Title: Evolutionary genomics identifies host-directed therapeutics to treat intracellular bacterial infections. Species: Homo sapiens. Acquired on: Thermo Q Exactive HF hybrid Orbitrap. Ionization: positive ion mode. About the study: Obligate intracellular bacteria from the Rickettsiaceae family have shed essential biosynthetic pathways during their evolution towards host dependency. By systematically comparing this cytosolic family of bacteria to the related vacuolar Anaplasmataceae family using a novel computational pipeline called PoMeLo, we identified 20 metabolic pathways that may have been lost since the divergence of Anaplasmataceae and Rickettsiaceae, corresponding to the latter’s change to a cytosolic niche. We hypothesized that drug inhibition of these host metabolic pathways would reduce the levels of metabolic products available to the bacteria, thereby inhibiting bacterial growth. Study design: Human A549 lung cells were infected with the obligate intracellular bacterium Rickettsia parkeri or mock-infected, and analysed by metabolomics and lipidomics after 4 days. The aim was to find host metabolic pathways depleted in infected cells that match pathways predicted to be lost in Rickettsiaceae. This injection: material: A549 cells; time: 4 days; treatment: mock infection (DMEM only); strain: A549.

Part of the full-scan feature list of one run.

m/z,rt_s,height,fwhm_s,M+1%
1434.089,337,5.6e6,5,92
761.197,337,4.8e6,5,206
757.625,337,2.4e6,3,-
862.708,337,2.3e6,6,-
754.723,337,2.0e6,2,-
1466.152,338,2.6e6,4,-
758.355,338,2.0e6,2,-
761.257,338,2.9e6,3,-
762.845,338,2.2e6,3,-
1580.105,338,1.9e6,4,-
760.254,338,5.2e6,4,58
380.284,338,3.2e6,6,-
380.048,338,2.5e6,6,-
380.548,338,2.0e6,5,-
760.950,339,9.7e6,5,-
861.706,339,4.0e6,6,-
380.033,339,3.9e6,6,53
380.298,339,2.5e6,5,-
754.761,339,2.7e6,3,-
766.478,339,2.7e6,6,-
848.694,339,1.6e6,3,-
760.222,340,6.3e6,4,-
1570.178,341,7.1e6,4,-
1553.143,341,5.8e6,6,-
1461.108,341,7.8e6,4,57
746.567,341,2.3e6,4,-
386.538,341,2.0e6,3,-
301.799,342,8.3e6,3,-
1492.165,342,3.0e6,9,107
1472.108,342,2.0e6,3,-
1502.117,342,4.3e6,4,88
606.554,342,3.6e6,5,-
1580.198,342,2.9e6,2,-
386.789,342,1.5e6,3,-
1577.152,342,8.7e6,7,131
786.214,342,7.1e6,4,-
785.330,342,4.5e6,6,-
788.020,342,2.8e6,4,-
800.606,342,2.0e6,3,-
301.788,343,1.0e7,6,-
